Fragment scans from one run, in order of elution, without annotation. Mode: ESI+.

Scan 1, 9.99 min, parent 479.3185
477.4384/37;
477.3020/29;
477.2579/47;
477.0196/29;
465.3730/39;
464.5163/22;
462.3820/19;
462.3432/20;
459.2741/20;
437.3738/20;
320.9123/29;
311.1385/81;
267.1659/58;
257.1962/28;
225.0459/20;
157.0452/33;
140.1141/28;
124.9396/33;
98.9838/100;
90.0556/23

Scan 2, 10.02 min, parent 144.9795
144.9814/20;
131.9605/19;
129.0703/3;
123.9642/6;
121.9660/100

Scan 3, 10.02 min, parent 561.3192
559.5463/9;
559.4547/13;
559.3792/100;
558.4584/17;
547.2729/5;
546.5273/6;
536.8676/5;
525.2329/6;
523.4677/7;
522.9944/5;
512.4853/10;
493.2741/7;
445.2704/8;
392.2977/6;
375.2580/7;
368.8522/5;
301.2160/7;
282.2752/10;
246.1483/6;
227.1979/6;
207.1327/8;
166.0945/8

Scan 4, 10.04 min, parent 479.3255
479.3237/100;
477.4693/5;
477.4253/8;
477.3222/6;
477.1138/4;
476.3019/6;
459.2891/4;
435.3611/3;
432.3532/6;
420.2371/5;
417.8811/4;
413.9871/3;
378.9087/7;
348.2688/4;
325.2686/4;
323.2485/3;
293.2532/4;
227.1973/4;
177.1091/10;
124.9354/3;
98.9842/14;
95.0848/4

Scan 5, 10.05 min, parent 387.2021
385.3010/88;
385.2616/100;
347.0544/34;
344.3268/35;
341.1985/72;
341.1681/43;
332.3416/35;
319.1854/26;
319.0025/53;
283.1408/38;
259.0561/38;
243.1277/41;
115.0971/32

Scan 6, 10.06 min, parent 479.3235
479.3247/100;
477.4361/2;
477.3068/4;
477.2155/4;
476.3068/2;
464.5126/4;
457.2568/4;
435.3449/5;
419.2578/2;
377.1471/6;
311.1376/6;
270.3167/3;
254.9788/3;
211.9665/3;
167.0733/3;
133.0864/7;
124.9356/3;
98.9840/9

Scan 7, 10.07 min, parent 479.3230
479.3259/100;
476.4306/7;
475.8949/8;
460.2717/2;
456.9571/3;
435.3622/7;
431.3539/4;
415.0834/3;
413.1746/4;
411.0161/6;
403.2144/3;
311.1331/10;
209.1086/4;
194.0973/5;
124.9354/6;
98.9824/4

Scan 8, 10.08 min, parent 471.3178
469.4107/45;
469.3723/100;
469.3026/55;
468.4561/53;
468.2195/62;
443.3189/88;
425.3224/80;
423.2390/48;
416.3623/58;
386.9748/80;
378.1771/58;
362.9686/48;
343.2106/80;
313.2868/62;
121.1012/85;
100.0742/53;
85.1026/55;
80.9447/80

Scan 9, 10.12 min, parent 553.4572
553.4615/100;
551.6346/6;
551.5561/3;
551.3898/3;
550.6288/24;
550.3849/2;
534.5224/3;
530.3495/3;
511.0263/2;
462.2677/2;
371.0898/2;
288.1541/2;
285.0150/2;
261.1752/2;
231.0565/2;
203.1235/5;
201.1654/3;
171.1028/3;
153.1254/2;
133.0844/2;
89.0612/3;
87.0457/8

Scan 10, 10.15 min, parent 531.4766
531.4780/100;
529.5081/9;
529.3810/14;
514.4887/18;
514.4161/9;
513.4690/18;
336.2964/10;
333.2947/9;
307.2209/10;
219.2109/9;
207.0924/9;
195.1294/9;
169.1207/11;
153.0882/10;
139.1517/11;
137.0954/12;
125.0944/13;
125.0627/19;
123.1169/14;
121.1043/11;
108.8936/9;
101.0690/11

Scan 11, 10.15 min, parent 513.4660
513.4661/100;
511.2799/33;
510.4017/71;
438.2543/60;
364.9124/32;
347.2695/38;
346.2860/31;
305.2368/36;
291.2126/32;
283.2821/31;
283.1894/44;
279.2301/35;
277.8351/51;
272.2293/42;
237.1890/33;
235.1673/87;
216.1625/36;
203.1846/31;
167.0997/29;
153.0931/53;
147.1160/47;
81.0723/32

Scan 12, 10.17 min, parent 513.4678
513.4649/100;
510.4070/36;
510.3643/32;
510.2878/38;
469.3146/33;
316.9161/51;
311.1615/35;
311.0892/34;
249.2603/30;
235.1721/32;
222.2178/35;
221.1564/53;
219.2672/47;
195.1345/44;
184.0671/47;
172.1203/41;
148.1186/33;
134.0948/38;
109.0975/68;
107.0861/40;
95.0860/30;
90.0684/41

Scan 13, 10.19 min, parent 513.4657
511.3975/59;
510.5269/40;
510.4138/100;
494.3969/40;
466.3896/40;
384.9815/52;
372.3532/35;
303.2824/33;
283.2830/51;
257.2697/43;
256.2693/35;
235.2372/35;
223.1660/60;
217.0545/32;
205.1257/41;
192.1825/43;
171.1140/44;
161.0926/33;
136.1190/37;
133.0877/53;
123.1170/37;
105.0711/40

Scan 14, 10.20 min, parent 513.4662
513.4709/98;
510.3742/39;
469.3225/46;
415.3523/43;
384.1852/43;
377.3289/52;
331.2755/44;
327.1921/52;
323.1863/57;
321.2718/54;
284.1829/43;
283.2659/81;
277.2884/52;
256.2605/100;
254.9801/50;
238.1750/48;
221.2150/69;
161.1311/41;
157.1273/41;
125.0638/54;
98.9851/44;
97.1027/37

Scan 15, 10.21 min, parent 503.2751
503.2805/100;
501.5350/5;
501.4102/5;
501.3404/6;
501.3174/6;
500.4232/12;
500.2419/6;
463.9992/5;
459.3231/4;
457.2639/12;
453.2706/5;
447.2657/5;
416.2331/4;
371.2263/7;
341.1957/6;
301.0102/5;
263.1111/4;
226.1575/8;
169.1641/10

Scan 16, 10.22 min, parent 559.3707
557.5010/46;
557.3685/51;
556.5770/38;
556.3732/100;
551.6855/19;
539.4838/26;
526.5050/26;
523.9684/22;
515.3566/25;
515.2731/29;
503.3166/23;
458.2925/32;
443.3772/21;
403.1711/19;
292.1490/37;
215.1804/18;
214.1879/25;
203.1114/18;
201.0925/16;
169.0839/16;
113.1330/17;
87.0423/85

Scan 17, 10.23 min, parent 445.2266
443.3266/52;
443.2862/100;
443.1695/25;
427.3527/30;
400.2685/51;
399.2398/54;
399.1900/29;
377.1943/25;
358.1908/46;
357.1870/51;
342.2871/25;
282.2713/49;
251.0625/40;
223.2053/44;
221.1191/43;
107.0872/35

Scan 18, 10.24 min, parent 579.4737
579.4765/100;
577.4669/9;
577.3371/10;
575.5486/5;
562.3237/4;
541.4880/10;
514.4698/6;
513.4299/4;
463.3843/4;
447.2689/5;
400.4052/7;
399.2224/5;
384.1328/6;
309.2660/4;
283.2584/8;
229.1446/5;
197.1543/6;
190.1354/6;
178.1672/4;
161.1258/6;
147.1031/5;
87.0440/10

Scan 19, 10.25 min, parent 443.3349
443.3362/100;
441.2780/18;
441.2451/24;
441.1363/24;
441.0237/25;
424.2769/37;
422.4505/18;
399.2426/60;
385.2288/25;
371.2151/29;
353.2254/40;
341.1887/40;
311.2849/25;
240.0961/31;
235.1295/31;
133.0869/18

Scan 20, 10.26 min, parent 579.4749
579.4727/100;
577.5375/5;
577.4781/5;
577.3221/9;
576.5291/8;
576.4186/6;
576.3708/10;
559.4981/7;
555.9572/6;
476.2957/5;
429.2879/6;
400.3110/5;
377.2367/7;
354.9875/5;
258.9853/5;
254.1440/6;
206.1926/5;
200.1150/5;
165.1233/6;
147.9949/6;
133.1007/5;
109.0951/6

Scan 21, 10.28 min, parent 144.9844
144.9829/16;
132.9561/3;
131.9972/2;
131.9613/46;
122.9700/3;
121.9656/100

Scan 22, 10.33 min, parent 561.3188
561.3251/100;
559.5208/22;
559.4702/5;
559.3811/74;
533.4022/5;
516.3204/5;
505.4995/5;
477.5266/5;
469.3092/5;
457.2766/6;
457.2448/5;
433.1389/5;
401.2177/5;
396.2036/4;
394.1626/4;
385.2670/5;
301.1542/5;
286.1235/5;
150.0880/7;
118.0951/6;
90.9748/5;
87.0499/7

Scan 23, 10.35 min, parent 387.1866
385.2592/100;
385.0887/23;
384.2791/15;
371.2352/15;
341.1984/61;
339.1976/27;
285.2535/18;
283.1494/15;
258.2384/23;
250.9974/16;
229.1557/31;
117.0920/21;
90.9771/20

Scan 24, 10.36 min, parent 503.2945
501.3774/45;
501.3072/100;
500.5044/78;
486.3398/39;
483.3314/33;
458.3027/45;
457.2736/79;
437.1839/40;
399.2037/28;
323.8771/48;
299.1169/45;
247.2035/51;
149.0973/48

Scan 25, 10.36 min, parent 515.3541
515.3566/100;
513.5298/14;
513.4171/11;
512.9778/6;
512.5068/15;
512.4622/6;
512.3256/10;
507.2140/11;
489.8159/5;
469.3113/7;
467.1965/6;
455.3787/10;
454.3970/6;
315.2649/8;
257.1688/8;
254.2492/6;
240.1517/5;
221.1386/8;
163.0694/8;
152.0854/9;
145.0882/9

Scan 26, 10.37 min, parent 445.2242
443.4461/44;
443.3723/25;
443.3363/100;
428.3653/27;
424.3922/20;
399.2194/40;
392.3259/16;
330.7638/29;
309.1295/22;
221.2181/24;
118.9678/31

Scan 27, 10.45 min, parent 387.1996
387.1984/100;
385.2915/26;
385.2545/42;
348.9870/4;
341.1864/7;
339.7085/4;
325.3065/9;
317.3093/6;
316.2896/7;
181.0837/4;
177.1135/6;
95.0483/9;
89.0589/5

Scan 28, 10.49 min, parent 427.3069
408.3033/30;
381.2437/46;
301.2906/58;
289.2256/79;
249.1961/35;
225.0448/35;
201.1284/56;
181.1211/46;
173.1343/54;
163.1104/53;
151.0756/33;
137.0963/58;
107.9578/100

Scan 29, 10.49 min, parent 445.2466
445.2404/100;
443.4549/5;
443.3499/4;
443.3066/8;
399.2278/6;
341.1977/5;
329.2434/5;
298.2117/4;
261.1302/7;
259.2450/4;
177.0892/7;
150.1366/6;
140.0846/7

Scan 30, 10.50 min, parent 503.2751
503.2802/100;
501.3637/5;
501.3240/16;
500.4664/4;
485.3430/7;
457.2849/4;
437.2113/4;
433.2422/5;
423.9372/4;
348.3149/5;
312.3116/5;
233.0641/5;
109.0329/8

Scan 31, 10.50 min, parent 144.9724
131.9605/37;
123.9084/3;
122.9643/3;
121.9662/100;
117.9712/4

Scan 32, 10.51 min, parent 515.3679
513.3392/42;
512.5063/100;
512.3619/37;
472.4720/36;
471.3237/37;
467.3751/31;
456.9856/68;
427.2637/56;
283.2641/42;
256.2476/58;
252.2008/56;
247.8289/41;
179.0674/53;
175.1449/49;
158.8206/34;
109.1058/64

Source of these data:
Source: Homo sapiens
Acquired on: maXis impact HD
Material: stool (fecal swab)
Extract: 90% ethanol-water
Method: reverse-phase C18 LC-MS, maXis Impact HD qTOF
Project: American Gut Phase 1 - Metabolomics
MassIVE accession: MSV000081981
